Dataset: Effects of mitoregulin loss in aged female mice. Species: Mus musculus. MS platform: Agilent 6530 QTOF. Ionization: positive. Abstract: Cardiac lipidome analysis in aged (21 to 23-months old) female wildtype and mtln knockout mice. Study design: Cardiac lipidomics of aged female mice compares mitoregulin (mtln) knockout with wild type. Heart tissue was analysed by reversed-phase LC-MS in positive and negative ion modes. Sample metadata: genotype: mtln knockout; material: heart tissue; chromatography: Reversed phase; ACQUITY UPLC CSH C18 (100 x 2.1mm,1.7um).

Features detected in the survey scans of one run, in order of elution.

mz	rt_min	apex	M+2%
555.041	2.05	2.6e3	-
563.366	2.06	4.9e3	-
433.784	2.07	7.7e3	-
597.878	2.07	4.4e3	-
300.288	2.07	4.2e3	-
308.286	2.07	2.2e3	-
347.231	2.07	1.9e3	-
423.027	2.07	1.7e3	-
431.296	2.08	2.2e3	-
569.674	2.09	6.5e3	-
854.005	2.09	5.4e3	-
531.321	2.09	3.1e3	-
369.200	2.09	2.9e3	-
554.706	2.09	2.8e3	-
448.342	2.10	1.2e4	-
867.560	2.10	7.2e3	-
386.326	2.10	6.6e3	-
497.998	2.12	5.8e3	-
546.355	2.12	3.0e3	-
319.185	2.12	2.3e3	-
806.582	2.12	1.9e3	-
718.530	2.13	5.2e3	-
168.120	2.13	2.0e3	-
745.991	2.14	6.5e3	-
762.555	2.14	3.2e3	-
674.505	2.15	7.5e3	11
497.664	2.15	5.8e3	-
555.377	2.15	1.8e3	-
639.386	2.16	6.6e3	-
505.806	2.16	1.8e3	-
630.479	2.18	8.9e3	9
392.314	2.18	3.4e3	-
586.452	2.19	1.1e4	11
468.369	2.19	2.0e3	-
133.083	2.19	1.9e3	-
542.426	2.20	1.4e4	8
372.322	2.20	2.9e3	-
352.318	2.20	2.4e3	-
454.374	2.21	1.9e4	-
498.398	2.21	1.7e4	-
349.294	2.21	7.3e3	-
370.330	2.21	3.9e3	-
335.132	2.21	2.1e3	-
410.348	2.22	2.1e4	-
393.319	2.22	2.5e3	-
522.794	2.24	3.5e3	-
394.324	2.24	2.0e3	-
366.322	2.25	1.4e4	8
305.268	2.25	6.9e3	-
322.294	2.25	5.5e3	-
455.375	2.25	5.1e3	-
456.294	2.26	2.7e3	-
224.128	2.27	2.4e4	-
348.288	2.27	2.7e3	-
308.294	2.27	2.6e3	-
277.174	2.27	2.3e3	-
399.263	2.29	2.0e3	-
412.343	2.31	6.0e3	-
564.299	2.31	4.2e3	-
499.976	2.31	1.9e3	-
471.380	2.33	4.5e3	-
472.380	2.33	1.7e3	-
499.641	2.34	2.1e3	-
631.062	2.34	1.6e3	-
487.385	2.35	2.7e3	-
493.361	2.35	2.2e3	-
748.957	2.35	2.0e3	-
675.475	2.35	1.7e3	-
279.171	2.35	1.7e3	-
465.405	2.37	4.3e3	-
346.271	2.37	3.6e3	-
625.314	2.38	5.9e3	-
324.289	2.38	5.8e3	-
632.413	2.38	3.5e3	-
503.324	2.39	3.3e3	-
631.399	2.39	2.1e3	-
534.300	2.40	4.0e3	-
454.967	2.40	2.9e3	-
104.107	2.41	2.7e3	-
522.997	2.41	2.0e3	-
450.359	2.42	4.5e3	-
522.662	2.44	7.4e3	-
391.496	2.44	4.8e3	-
502.330	2.44	4.5e3	-
1562.956	2.44	3.7e3	44
391.747	2.45	4.7e3	-
602.371	2.45	2.5e3	-
485.361	2.45	1.7e3	-
454.295	2.46	2.4e3	-
327.336	2.46	2.1e3	-
776.572	2.48	2.1e3	-
688.519	2.51	4.1e3	-
732.546	2.51	3.0e3	-
228.231	2.52	2.0e4	-
644.495	2.52	5.3e3	-
422.326	2.52	2.0e3	-
435.277	2.53	2.6e3	65
334.310	2.53	2.4e3	-
374.304	2.53	2.4e3	-
1133.720	2.54	9.1e3	29
634.376	2.54	4.3e3	-
547.270	2.54	2.9e3	-
648.395	2.54	2.2e3	-
946.600	2.54	2.0e3	-
600.468	2.55	7.0e3	9
376.226	2.55	3.9e3	39
646.386	2.55	1.8e3	-
592.330	2.55	1.7e3	-
556.442	2.57	8.1e3	-
626.390	2.57	4.4e3	-
368.316	2.57	3.9e3	-
390.297	2.57	3.6e3	-
512.416	2.59	1.0e4	-
689.896	2.59	5.9e3	-
336.311	2.59	4.8e3	-
864.565	2.59	1.9e3	-
532.349	2.59	1.7e3	-
468.390	2.60	1.3e4	-
504.326	2.60	6.7e3	-
528.393	2.60	6.4e3	-
551.380	2.60	4.6e3	-
938.578	2.60	2.4e3	-
574.398	2.60	1.8e3	-
432.784	2.61	3.8e3	-
452.776	2.61	2.0e3	-
380.337	2.63	1.0e4	-
346.197	2.63	3.9e3	-
588.390	2.63	2.2e3	-
300.851	2.63	2.1e3	-
444.369	2.64	4.3e3	-
363.309	2.64	4.1e3	-
548.374	2.64	1.7e3	-
607.368	2.65	4.8e3	-
385.279	2.65	2.5e3	-
487.354	2.66	2.3e3	-
319.284	2.67	4.3e3	-
186.058	2.69	1.4e4	-
172.134	2.69	2.0e3	-
350.307	2.71	3.1e3	-
372.290	2.71	2.2e3	-
352.246	2.71	1.7e3	-
738.966	2.72	3.0e3	-
654.921	2.72	2.5e3	-
480.344	2.72	2.5e3	-
611.041	2.72	2.2e3	-
451.627	2.73	1.3e4	-
644.400	2.73	9.9e3	22
439.634	2.73	2.5e3	-
423.223	2.73	2.2e3	-
579.275	2.73	1.8e3	-
436.950	2.73	1.8e3	-
557.294	2.74	6.7e3	14
602.353	2.74	3.1e3	-
1352.859	2.74	2.0e3	67
658.947	2.74	1.9e3	-
630.383	2.74	1.8e3	-
676.935	2.76	2.2e4	-
658.415	2.76	4.1e3	-
656.407	2.76	2.7e3	-
448.338	2.76	1.8e3	-
412.379	2.78	1.5e4	-
550.320	2.78	7.0e3	-
442.293	2.78	2.0e3	-
620.400	2.79	2.8e3	-
533.308	2.79	1.8e3	-
823.539	2.79	1.8e3	-
661.418	2.80	1.6e4	-
493.317	2.80	2.0e3	-
405.783	2.80	1.8e3	-
441.284	2.82	4.5e3	-
790.588	2.82	2.5e3	-
492.331	2.83	1.8e3	-
746.560	2.84	3.7e3	-
739.467	2.84	2.7e3	-
703.538	2.84	2.4e3	-
492.980	2.84	2.2e3	-
533.414	2.84	1.7e3	-
405.526	2.85	2.8e3	-
519.400	2.85	2.1e3	-
278.248	2.85	2.0e3	-
342.336	2.86	2.8e3	-
324.289	2.86	2.7e3	-
549.697	2.86	2.7e3	-
702.537	2.87	5.7e3	-
244.191	2.87	2.7e3	-
614.484	2.89	1.1e4	-
455.291	2.89	2.4e3	-
658.510	2.90	8.1e3	13
454.279	2.90	6.0e3	-
510.357	2.91	7.7e3	-
287.158	2.92	2.5e3	-
348.287	2.92	2.4e3	-
664.735	2.92	2.4e3	-
570.457	2.93	1.5e4	9
348.289	2.93	2.7e3	-
441.290	2.93	1.8e3	-
482.405	2.95	2.4e4	-
664.067	2.95	3.0e3	-
526.432	2.97	2.0e4	-
618.380	2.97	4.8e3	-
549.326	2.97	3.9e3	-
632.395	2.97	2.5e3	-
598.381	2.97	1.7e3	-
548.302	2.98	1.2e4	-
452.373	2.99	2.3e4	7
326.305	2.99	3.2e3	-
439.199	2.99	2.1e3	-
394.353	3.00	2.0e4	-
306.300	3.00	1.9e3	-
377.324	3.03	1.1e4	-
333.300	3.03	6.4e3	-
664.397	3.03	5.0e3	-
173.078	3.03	2.1e3	-
376.319	3.04	2.5e4	-
350.326	3.04	1.1e4	-
414.358	3.04	9.0e3	-
289.278	3.04	2.9e3	-
187.060	3.04	2.1e3	-
441.440	3.05	4.3e3	-
476.323	3.05	3.0e3	-
455.456	3.05	2.8e3	-
347.218	3.06	1.8e3	-
462.378	3.08	5.5e3	-
451.302	3.08	5.3e3	-
368.352	3.08	5.2e3	-
664.882	3.08	2.2e3	-
338.331	3.08	2.0e3	-
434.347	3.09	2.2e4	6
400.326	3.09	1.3e4	-
357.301	3.09	1.2e4	-
455.279	3.09	7.5e3	17
504.425	3.09	5.0e3	-
423.330	3.09	3.9e3	-
339.291	3.09	3.2e3	-
518.441	3.09	2.5e3	-
516.425	3.09	2.2e3	-
442.301	3.09	1.7e3	-
392.306	3.11	4.1e3	-
280.263	3.11	2.2e3	-
592.057	3.11	2.0e3	-
672.436	3.12	5.5e3	-
196.128	3.14	1.9e3	-
303.130	3.14	1.8e3	-
504.578	3.15	3.4e3	-
476.327	3.15	2.9e3	-
592.389	3.15	2.2e3	-
505.324	3.15	1.8e3	-
505.328	3.16	1.7e3	-
439.424	3.18	1.4e4	-
397.377	3.18	2.1e3	-
453.440	3.19	1.1e4	-
672.769	3.19	6.7e3	-
504.831	3.19	4.0e3	-
659.406	3.19	3.6e3	46
390.277	3.21	3.7e3	-
505.079	3.21	2.9e3	-
484.360	3.21	2.8e3	-
317.145	3.22	2.7e3	-
228.196	3.23	1.2e4	-
226.180	3.23	3.9e3	-
780.975	3.23	2.2e3	-
250.178	3.25	3.3e3	-
716.355	3.28	5.8e3	44
496.415	3.31	1.7e3	-
216.160	3.34	1.7e3	-
464.410	3.35	5.4e3	-
198.149	3.35	4.7e3	-
200.164	3.36	1.2e4	-
634.412	3.36	8.5e3	-
576.333	3.36	7.1e3	-
223.121	3.36	1.7e3	-
604.365	3.37	1.4e4	10
630.380	3.37	5.0e3	-
1078.567	3.37	4.5e3	28
397.207	3.37	2.5e3	-
648.389	3.37	2.2e3	-
322.272	3.40	5.1e3	-
507.333	3.40	1.7e3	-
223.117	3.41	2.0e3	-
462.292	3.42	4.5e3	-
554.675	3.42	1.8e3	-
250.178	3.43	4.4e3	-
831.487	3.43	2.6e3	-
616.052	3.44	2.0e4	-
228.195	3.44	1.2e4	-
923.573	3.44	1.1e4	-
226.180	3.44	5.1e3	-
462.542	3.44	4.9e3	-
221.173	3.44	3.0e3	-
266.168	3.44	1.7e3	-
244.190	3.46	5.7e3	-
462.794	3.46	3.7e3	-
453.180	3.47	2.1e3	-
651.491	3.48	2.1e3	-
562.327	3.50	1.2e4	-
530.379	3.50	7.2e3	-
1069.715	3.50	3.6e3	32
614.341	3.50	3.5e3	-
1047.734	3.50	3.3e3	23
390.282	3.50	2.7e3	-
598.377	3.50	1.8e3	-
104.107	3.51	3.9e3	-
355.367	3.51	1.8e3	-
452.386	3.53	2.9e3	-
440.420	3.54	1.7e3	-
183.138	3.55	3.3e3	-
135.117	3.55	3.2e3	-
402.333	3.55	2.3e3	-
163.112	3.55	1.7e3	-
216.159	3.56	1.4e4	-
445.400	3.56	1.3e4	-
396.251	3.56	1.2e4	9
198.149	3.56	7.1e3	-
403.352	3.56	7.1e3	-
459.415	3.56	6.9e3	-
737.565	3.56	5.8e3	-
193.144	3.56	5.3e3	-
457.400	3.56	4.0e3	-
715.582	3.56	3.1e3	-
334.272	3.56	2.1e3	-
408.365	3.56	1.7e3	-
180.138	3.56	1.7e3	-
574.371	3.57	2.6e3	-
635.426	3.57	1.7e3	-
153.127	3.57	1.6e3	-
382.368	3.59	1.7e4	-
503.326	3.59	1.7e3	-
720.449	3.59	1.7e3	-
1183.711	3.60	8.0e3	60
395.245	3.60	5.8e3	-
378.333	3.61	2.1e3	-
427.303	3.62	1.1e4	-
361.232	3.62	1.7e3	-
326.305	3.63	2.2e4	-
454.325	3.63	2.6e3	-
338.341	3.63	2.4e3	-
422.347	3.63	2.1e3	-
748.957	3.63	2.1e3	-
598.389	3.63	2.0e3	-
546.433	3.64	2.2e4	10
497.288	3.64	1.6e4	16
381.299	3.64	1.4e4	-
504.388	3.64	1.1e4	8
560.451	3.64	1.0e4	-
256.263	3.64	7.3e3	-
558.436	3.64	6.6e3	-
399.310	3.64	6.4e3	-
465.338	3.64	5.5e3	-
348.288	3.64	3.4e3	-
503.354	3.64	2.9e3	-
532.417	3.64	2.3e3	-
518.394	3.64	2.3e3	-
462.299	3.64	2.1e3	-
466.350	3.64	1.9e3	-
490.376	3.64	1.7e3	-
708.954	3.66	1.3e4	-
550.378	3.66	2.5e3	-
720.782	3.66	2.2e3	-
472.972	3.66	1.9e3	-
1416.893	3.66	1.7e3	-
117.055	3.66	1.7e3	-
1117.611	3.68	1.3e4	24
1290.629	3.68	7.7e3	30
1112.655	3.68	2.8e3	-
696.378	3.68	2.3e3	-
643.316	3.68	2.1e3	-
608.391	3.68	1.8e3	-
682.364	3.69	1.4e4	12
675.262	3.69	7.9e3	-
1360.706	3.69	7.5e3	27
736.410	3.69	6.7e3	-
710.403	3.69	6.6e3	-
1295.584	3.69	4.6e3	30
1374.722	3.69	3.8e3	45
752.442	3.69	2.4e3	48
681.345	3.69	2.2e3	-
588.363	3.69	2.1e3	-
668.349	3.69	1.9e3	-
939.427	3.72	1.7e3	-
306.204	3.73	1.8e3	-
462.294	3.73	1.7e3	-
803.008	3.74	7.7e3	-
1001.559	3.74	2.9e3	-
283.263	3.75	2.1e4	-
343.285	3.75	9.7e3	-
546.020	3.75	7.2e3	-
535.675	3.75	6.0e3	-
635.422	3.75	2.3e3	-
410.019	3.75	2.1e3	-
349.290	3.75	2.0e3	-
546.687	3.76	6.1e3	-
500.774	3.76	3.1e3	-
460.271	3.76	2.6e3	-
265.252	3.76	2.4e3	-
400.344	3.76	2.1e3	-
409.767	3.76	1.8e3	-
410.269	3.76	1.8e3	-
674.463	3.77	3.5e3	-
441.788	3.77	3.1e3	-
679.418	3.77	2.9e3	-
